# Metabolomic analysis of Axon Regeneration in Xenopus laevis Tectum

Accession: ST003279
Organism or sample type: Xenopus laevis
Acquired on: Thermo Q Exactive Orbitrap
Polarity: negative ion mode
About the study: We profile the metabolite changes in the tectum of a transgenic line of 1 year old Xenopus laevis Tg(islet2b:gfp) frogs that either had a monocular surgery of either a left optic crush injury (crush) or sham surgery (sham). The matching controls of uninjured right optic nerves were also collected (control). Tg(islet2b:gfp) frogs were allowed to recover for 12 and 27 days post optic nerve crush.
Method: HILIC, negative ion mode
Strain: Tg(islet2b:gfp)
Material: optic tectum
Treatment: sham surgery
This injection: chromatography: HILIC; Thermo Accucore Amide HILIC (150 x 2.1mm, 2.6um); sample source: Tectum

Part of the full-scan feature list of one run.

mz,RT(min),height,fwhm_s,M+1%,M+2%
157.8703,1.65,1.1e4,9,-,-
196.9466,1.65,1.1e4,4,-,-
138.0046,1.65,8.8e3,10,-,-
332.9223,1.65,7.2e3,5,-,-
111.0189,1.65,6.6e3,4,-,-
170.9435,1.65,5.4e3,8,-,-
222.8111,1.65,4.9e3,9,-,-
197.7783,1.65,3.7e3,8,-,-
372.1304,1.65,3.5e3,15,-,-
238.9316,1.65,3.5e3,23,-,-
145.9409,1.65,3.5e3,10,-,-
232.7638,1.65,3.3e3,16,-,-
206.8427,1.65,2.5e3,24,-,-
280.9087,1.65,2.4e3,12,-,-
87.7303,1.65,2.3e3,32,-,-
133.9908,1.65,2.3e3,12,-,-
165.8432,1.65,2.2e3,14,-,-
221.9027,1.65,2.0e3,12,-,-
120.9267,1.65,1.8e3,8,-,-
635.5482,1.65,1.5e3,7,-,-
199.7752,1.65,1.4e3,7,-,-
197.8129,1.67,1.5e4,9,-,-
195.8152,1.67,1.2e4,8,-,-
443.6787,1.67,9.3e3,12,-,-
126.9040,1.67,3.0e3,12,-,-
362.1018,1.67,3.0e3,18,-,-
128.8770,1.70,3.6e3,24,-,-
172.0825,1.70,2.9e3,6,-,-
321.1030,1.70,2.1e3,8,-,-
408.1794,1.70,1.4e3,15,-,-
138.8592,1.72,3.9e4,7,-,-
210.0614,1.72,3.6e4,19,-,-
180.9725,1.72,3.0e4,3,-,-
68.9944,1.72,3.0e4,10,-,-
137.0082,1.72,2.8e4,4,-,-
259.8165,1.72,2.7e4,7,-,-
157.8716,1.72,2.6e4,5,-,-
158.8459,1.72,2.4e4,15,-,-
164.0040,1.72,2.1e4,18,-,-
186.1031,1.72,1.4e4,8,-,-
439.6846,1.72,1.4e4,5,-,-
231.9316,1.72,1.3e4,8,-,-
166.8324,1.72,1.1e4,9,-,-
135.9700,1.72,1.1e4,10,-,-
146.9378,1.72,1.0e4,4,-,-
159.8686,1.72,1.0e4,6,-,-
105.9593,1.72,9.6e3,7,-,-
199.7996,1.72,9.6e3,8,-,-
173.0843,1.72,7.5e3,5,-,-
159.8444,1.72,6.5e3,12,-,-
325.1846,1.72,6.4e3,8,-,-
437.6877,1.72,6.0e3,21,-,-
116.9274,1.72,5.8e3,8,-,-
258.8192,1.72,5.7e3,10,-,-
384.9359,1.72,5.7e3,14,-,-
179.9022,1.72,5.5e3,28,-,-
261.8134,1.72,4.6e3,25,-,-
253.8270,1.72,4.3e3,16,-,-
273.8275,1.72,4.0e3,14,-,-
194.8552,1.72,3.9e3,17,-,-
199.8107,1.72,3.7e3,13,-,-
179.8632,1.72,3.4e3,24,-,-
400.9097,1.72,2.9e3,16,-,-
234.7614,1.72,2.9e3,15,-,-
286.0894,1.72,2.2e3,13,-,-
415.6473,1.72,1.9e3,10,-,-
221.8003,1.74,3.9e4,17,-,-
223.7983,1.74,3.4e4,17,-,-
186.0015,1.74,2.8e4,3,-,-
170.8701,1.74,2.8e4,5,-,-
185.8651,1.74,2.2e4,4,-,-
225.7955,1.74,2.1e4,17,-,-
441.6816,1.74,1.7e4,5,-,-
172.8672,1.74,1.7e4,5,-,-
220.8140,1.74,1.6e4,5,-,-
142.8957,1.74,1.6e4,14,-,-
305.9635,1.74,1.3e4,5,-,-
219.0966,1.74,1.2e4,8,-,-
123.9010,1.74,1.0e4,6,-,-
159.8779,1.74,1.0e4,5,-,-
235.9260,1.74,9.9e3,5,-,-
161.8491,1.74,9.6e3,5,-,-
194.9881,1.74,9.4e3,13,-,-
182.8962,1.74,7.7e3,5,-,-
256.8220,1.74,7.4e3,24,-,-
504.7112,1.74,5.6e3,22,-,-
263.1152,1.74,5.5e3,6,-,-
125.8992,1.74,5.2e3,8,-,-
181.8368,1.74,5.0e3,6,-,-
144.8927,1.74,4.8e3,26,-,-
230.7662,1.74,4.4e3,4,-,-
172.0912,1.74,3.9e3,12,-,-
171.8312,1.74,3.9e3,4,-,-
445.6757,1.74,3.6e3,14,-,-
309.9586,1.74,3.6e3,19,-,-
258.9161,1.74,3.6e3,22,-,-
108.9345,1.74,3.4e3,8,-,-
296.9817,1.74,3.4e3,20,-,-
508.7050,1.74,3.1e3,15,-,-
125.8981,1.74,3.0e3,9,-,-
